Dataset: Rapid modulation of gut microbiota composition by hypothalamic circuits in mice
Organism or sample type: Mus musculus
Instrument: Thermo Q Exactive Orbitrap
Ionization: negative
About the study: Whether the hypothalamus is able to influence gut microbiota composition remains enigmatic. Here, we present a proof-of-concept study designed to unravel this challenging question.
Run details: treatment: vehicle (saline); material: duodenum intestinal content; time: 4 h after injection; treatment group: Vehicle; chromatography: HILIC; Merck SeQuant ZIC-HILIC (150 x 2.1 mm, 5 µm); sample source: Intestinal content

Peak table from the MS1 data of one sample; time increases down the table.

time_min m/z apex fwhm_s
1.88 96.010 2.3e6 13
1.88 274.039 2.0e6 13
1.88 389.091 1.7e6 13
1.88 89.028 1.5e6 16
1.88 201.089 1.3e6 13
1.88 293.016 1.3e6 13
1.94 117.021 5.7e8 10
1.94 514.284 1.4e7 23
1.94 301.015 7.2e6 10
1.94 111.021 6.0e6 13
1.94 478.263 3.1e6 13
1.94 193.018 1.7e6 13
1.94 482.294 1.0e6 13
1.99 231.992 1.6e6 13
1.99 385.187 1.5e6 13
1.99 178.881 1.1e6 13
2.05 241.013 9.5e7 10
2.05 173.010 8.0e7 10
2.05 219.015 5.4e7 10
2.05 143.000 4.1e7 10
2.05 205.036 3.4e7 10
2.05 251.041 2.8e7 10
2.05 264.018 2.0e7 13
2.05 99.010 7.4e6 16
2.05 129.021 7.0e6 10
2.05 323.062 6.6e6 13
2.05 145.015 5.9e6 10
2.05 208.986 5.5e6 10
2.05 111.010 3.1e6 13
2.05 235.065 2.8e6 10
2.05 75.009 2.8e6 10
2.05 85.030 1.7e6 13
2.10 295.067 2.5e7 13
2.10 263.041 1.4e7 13
2.10 268.031 1.3e7 13
2.10 112.989 7.5e6 10
2.10 126.954 7.1e6 10
2.10 222.078 4.7e6 13
2.10 90.029 3.7e6 16
2.10 319.028 3.1e6 13
2.10 281.051 2.5e6 13
2.10 236.005 2.1e6 13
2.10 249.025 1.7e6 13
2.16 61.988 2.4e6 13
2.16 341.103 1.4e6 13
2.21 161.047 5.7e6 13
2.21 305.070 1.3e6 16
2.21 224.057 1.1e6 10
2.27 90.028 2.0e6 17
2.27 349.003 1.3e6 13
2.32 89.025 6.9e7 33
2.32 188.003 1.5e6 13
2.37 160.063 5.3e6 10
2.37 71.014 4.1e6 10
2.37 61.988 2.6e6 20
2.37 87.009 1.2e6 10
2.37 179.039 1.1e6 13
2.43 91.004 7.0e7 33
2.43 115.005 5.6e7 13
2.43 231.015 1.3e7 13
2.43 387.203 7.9e6 13
2.43 351.018 7.7e6 13
2.43 71.014 4.4e6 17
2.43 161.010 2.0e6 13
2.43 817.503 1.5e6 17
2.43 503.213 1.2e6 13
2.49 196.977 6.5e7 13
2.49 463.154 5.8e6 17
2.54 343.163 1.5e6 13
2.60 87.009 2.8e7 13
2.60 367.013 1.6e7 13
2.60 237.081 1.1e7 13
2.60 510.253 6.6e6 13
2.60 126.937 4.2e6 16
2.60 80.975 2.0e6 10
2.60 554.317 1.8e6 13
2.60 133.052 1.4e6 13
2.60 771.520 1.3e6 16
2.60 155.000 1.3e6 13
2.60 145.052 1.1e6 13
2.60 415.197 1.1e6 17
2.60 75.009 1.0e6 20
2.60 538.320 9.8e5 20
2.65 273.007 2.3e7 20
2.65 496.274 2.3e7 16
2.65 515.268 1.3e7 10
2.65 61.988 8.0e6 16
2.65 242.997 6.6e6 16
2.65 220.062 6.1e6 13
2.65 494.258 2.3e6 13
2.65 769.505 2.1e6 16
2.65 223.065 2.1e6 13
2.65 392.139 1.5e6 16
2.65 165.024 1.5e6 13
2.65 226.997 1.4e6 30
2.65 364.180 1.2e6 16
2.65 86.000 1.1e6 88
2.65 187.073 1.0e6 10
2.71 89.025 3.6e7 36
2.76 464.302 1.0e6 13
2.81 128.037 2.5e7 16
2.81 182.047 4.5e6 20
2.87 160.045 4.8e7 13
2.87 328.188 2.0e6 13
2.87 162.041 2.0e6 16
2.87 344.040 1.4e6 16
2.92 481.208 9.4e6 13
2.92 164.052 5.5e6 13
2.92 92.008 1.6e6 49
2.92 119.036 1.6e6 13
2.98 159.031 1.4e6 13
3.03 206.046 2.0e7 13
3.03 242.023 2.9e6 13
3.03 269.041 1.5e6 13
3.09 91.004 7.3e7 42
3.19 126.906 1.0e7 13
3.30 512.269 3.8e8 16
3.30 110.977 1.6e8 13
3.30 245.013 7.0e6 16
3.30 172.911 3.0e6 13
3.30 242.997 1.6e6 13
3.30 128.071 1.5e6 16
3.30 111.976 1.4e6 10
3.30 103.005 1.0e6 13
3.35 91.004 6.9e7 13
3.35 196.977 2.9e7 13
3.35 512.230 2.8e6 16
3.35 223.065 1.8e6 16
3.35 194.047 1.6e6 13
3.35 512.301 1.5e6 16
3.35 333.007 1.4e6 13
3.35 224.804 1.3e6 13
3.46 510.252 1.2e6 23
3.52 91.004 7.0e7 26
3.52 496.274 1.3e7 13
3.52 188.057 9.9e6 16
3.52 498.253 1.4e6 13
3.57 146.047 6.0e6 13
3.57 195.052 5.1e6 13
3.57 185.023 3.0e6 13
3.57 149.047 1.8e6 20
3.68 146.029 5.8e6 16
3.68 351.069 1.2e6 20
3.79 89.025 1.2e7 16
3.79 61.988 9.7e6 16
3.79 147.031 3.0e6 13
3.79 212.042 1.1e6 26
3.90 91.004 7.1e7 23
3.95 498.290 7.0e7 49
3.95 128.037 1.0e6 29
4.23 91.004 7.3e7 10
4.28 512.269 3.6e7 16
4.33 496.273 2.9e6 39
4.33 212.003 1.5e6 13
4.39 91.004 7.3e7 23
4.39 312.095 9.2e6 13
4.39 515.268 2.0e6 16
4.39 134.049 1.0e6 16
4.44 89.025 1.0e7 29
4.50 174.042 7.4e6 16
4.55 135.033 8.7e7 16
4.55 181.038 2.5e6 13
4.55 279.995 2.1e6 19
4.55 554.316 1.7e6 19
4.55 136.029 1.1e6 16
4.60 254.982 1.0e7 26
4.60 747.519 2.4e6 23
4.60 745.504 1.2e6 23
4.71 105.020 9.8e6 26
4.76 89.025 1.0e7 59
4.76 92.008 1.8e6 42
4.76 86.000 1.3e6 81
4.82 187.073 3.7e6 20
4.82 126.937 1.4e6 49
4.82 128.037 1.1e6 49
4.87 147.031 3.9e6 45
4.87 132.869 1.1e6 16
4.87 155.000 1.1e6 36
4.93 195.052 5.3e6 36
4.93 185.023 4.6e6 29
4.93 61.988 4.3e6 36
4.93 226.997 4.0e6 23
4.93 149.047 1.9e6 39
4.93 92.008 1.8e6 46
4.93 254.015 1.1e6 23
4.98 421.136 1.2e6 16
5.04 279.039 7.5e6 16
5.09 289.068 1.6e7 13
5.09 243.062 9.9e6 13
5.09 306.058 4.9e6 16
5.09 395.096 2.7e6 13
5.09 758.357 2.5e6 20
5.09 349.089 1.6e6 16
5.15 151.027 1.0e8 13
5.15 303.059 2.5e6 13
5.15 152.024 1.5e6 13
5.15 214.022 1.3e6 16
5.15 257.053 1.1e6 16
5.20 666.319 3.7e6 16
5.26 61.988 1.7e6 20
5.37 91.004 7.6e7 52
5.37 128.037 1.0e6 56
5.42 133.016 1.2e7 30
5.42 173.010 7.4e6 36
5.42 129.021 1.5e6 33
5.48 145.015 2.2e6 16
5.53 89.025 6.5e6 29
5.91 514.245 1.6e6 26
5.91 514.253 1.2e6 20
5.97 514.285 2.1e8 26
6.02 89.025 5.6e6 16
6.02 357.080 1.9e6 10
6.07 512.269 5.5e7 13
6.07 487.237 7.9e6 10
6.07 510.253 2.8e6 10
6.07 61.988 1.6e6 42
6.13 91.004 8.6e7 13
6.18 133.016 4.0e7 13
6.18 112.987 7.5e6 29
6.18 105.020 1.7e6 26
6.18 226.997 1.3e6 13
6.18 173.010 1.2e6 26
6.18 115.005 1.1e6 20
6.18 135.972 1.1e6 29
6.24 91.004 9.2e7 55
6.24 209.067 6.2e6 16
6.24 417.119 2.8e6 13
6.24 61.988 1.5e6 39
6.29 337.039 2.0e6 13
6.62 766.542 1.3e6 13
6.67 447.093 2.9e6 13
6.67 92.008 2.0e6 13
6.79 742.540 1.3e6 16
6.89 91.004 9.2e7 13
6.94 514.285 3.3e8 16
6.94 128.574 1.4e6 16
7.00 512.268 3.1e6 16
7.05 706.314 1.1e6 13
7.11 89.025 9.6e6 16
7.11 180.982 1.4e6 16
7.16 226.997 1.9e7 16
7.16 254.016 1.8e7 16
7.16 237.026 7.4e6 16
7.16 173.010 7.2e6 29
7.16 99.010 4.2e6 16
7.16 129.021 3.7e6 32
7.16 219.015 2.8e6 29
7.16 143.000 2.3e6 16
7.16 111.010 2.2e6 10
7.16 325.041 1.8e6 16
7.16 128.037 1.5e6 75
7.16 112.989 1.4e6 13
7.16 145.015 1.3e6 39
7.16 236.005 1.1e6 16
7.21 182.989 3.4e7 71
7.21 228.994 2.6e7 68
7.21 166.019 9.5e6 13
7.21 112.987 7.3e6 68
7.21 61.988 3.5e6 23
7.21 221.031 3.2e6 13
7.21 358.045 2.0e6 10
7.21 413.057 1.8e6 10
7.21 530.278 1.3e6 16
7.21 281.051 1.2e6 16
7.27 222.765 1.3e6 10
7.32 270.946 4.3e7 13
7.32 80.917 8.6e6 13
7.32 78.919 8.4e6 10
7.32 254.951 3.3e6 13
7.32 256.949 3.1e6 13
7.32 197.067 2.5e6 13
7.32 151.062 2.3e6 13
7.32 126.924 1.6e6 13
7.32 105.020 1.4e6 19
7.32 124.926 1.4e6 13
7.38 267.073 1.0e8 13
7.38 313.079 3.6e6 13
7.38 191.021 2.6e6 32
7.38 93.009 1.3e6 45
7.38 135.032 1.2e6 13
7.43 133.016 2.9e7 58
7.43 175.026 1.3e7 23
7.43 89.025 1.3e7 29
7.43 128.037 2.9e6 29
7.43 111.021 2.2e6 16
7.43 399.275 1.3e6 13
7.48 117.021 3.7e7 19
7.48 61.988 7.5e6 16
7.48 495.119 5.3e6 13
7.48 105.020 2.4e6 20
7.48 155.000 1.6e6 26
7.48 195.052 1.6e6 49
7.48 73.030 1.3e6 23
7.48 146.029 1.1e6 65
7.48 266.088 1.0e6 13
7.54 553.101 5.8e6 13
7.59 152.003 1.7e6 10
7.59 207.995 1.3e6 16
7.59 126.937 1.2e6 42
7.65 124.993 4.4e7 13
7.65 317.019 9.7e6 10
7.65 301.023 7.1e6 13
7.65 229.156 3.8e6 16
7.65 436.283 2.6e6 10
7.65 348.087 1.9e6 26
7.65 279.233 1.2e6 36
7.70 476.278 7.8e6 13
7.70 132.869 1.3e6 39
7.76 478.294 2.2e6 19
7.76 61.988 1.9e6 13
7.76 367.052 1.3e6 16
7.81 175.026 6.6e8 13
7.81 351.057 9.7e7 13
7.81 238.021 1.2e7 16
7.81 480.309 7.0e6 13
7.81 309.046 7.0e6 16
7.81 115.005 5.0e6 36
7.81 211.002 3.5e6 23
7.81 289.017 1.4e6 13
7.86 452.278 1.3e7 13
7.86 266.088 1.1e6 23
7.86 438.263 1.1e6 13
7.86 243.062 1.0e6 13
7.92 91.004 1.5e8 29
7.97 61.988 4.0e6 16
7.97 226.997 3.7e6 13
7.97 204.031 1.1e6 13
8.02 288.619 6.7e6 13
8.02 301.023 6.5e6 10
8.02 578.246 1.6e6 13
8.08 124.993 1.5e7 13
8.19 826.562 2.7e6 13
8.19 382.101 2.1e6 13
8.25 300.193 4.3e6 13
8.25 215.141 1.9e6 10
8.30 164.073 1.9e7 10
8.30 802.562 4.6e6 17
8.30 174.100 1.5e6 10
8.30 526.324 1.1e6 13
8.36 830.593 1.2e6 26
8.41 180.017 1.3e6 13
8.46 194.104 4.3e7 13
8.46 157.038 1.6e7 13
8.52 130.089 9.2e6 9
8.52 247.112 4.9e6 9
8.52 330.204 3.8e6 22
8.52 295.609 3.0e6 13
8.52 371.230 2.3e6 9
8.52 266.088 2.0e6 9
8.52 209.067 1.3e6 13
8.57 89.025 8.6e6 68
8.57 286.177 4.1e6 13
8.57 105.020 2.6e6 13
8.57 135.031 2.2e6 22
8.57 155.000 1.6e6 19
8.57 358.199 1.2e6 16
8.57 318.149 1.2e6 13
8.57 344.183 1.1e6 13
8.57 357.215 1.0e6 26
8.57 514.285 9.9e5 19
8.62 133.016 3.2e7 16
8.62 182.989 2.4e7 48
8.62 112.987 5.5e6 48
8.62 61.988 3.3e6 16
8.62 149.996 2.3e6 58
8.62 254.015 1.4e6 10
8.62 364.188 1.4e6 10
8.62 231.932 1.1e6 16
8.62 233.097 1.0e6 16
8.68 228.994 1.6e7 48
8.68 201.125 1.1e7 13
8.68 468.283 1.5e6 13
8.73 366.181 2.3e6 13
8.73 235.073 2.1e6 10
8.73 437.217 2.0e6 13
8.73 316.188 2.0e6 13
8.73 387.225 1.8e6 13
8.73 423.202 1.7e6 23
8.73 401.241 1.7e6 13
8.73 80.975 1.5e6 16
8.73 352.165 1.3e6 13
8.73 237.101 1.0e6 13
8.78 167.022 5.8e7 13
8.78 747.567 5.0e6 13
8.78 202.999 1.9e6 10
8.84 203.083 3.4e6 10
8.84 737.538 1.6e6 13
8.84 235.109 1.4e6 13
8.89 91.004 1.4e8 65
8.89 175.026 8.6e6 29
8.89 82.972 5.5e6 10
8.89 344.183 1.9e6 10
8.89 128.037 1.6e6 55
8.89 415.220 1.4e6 10
8.89 414.236 1.3e6 13
8.94 256.059 2.3e7 13
8.94 226.997 9.3e6 29
8.94 554.303 8.1e6 10
8.94 217.049 6.2e6 13
8.94 231.135 5.4e6 13
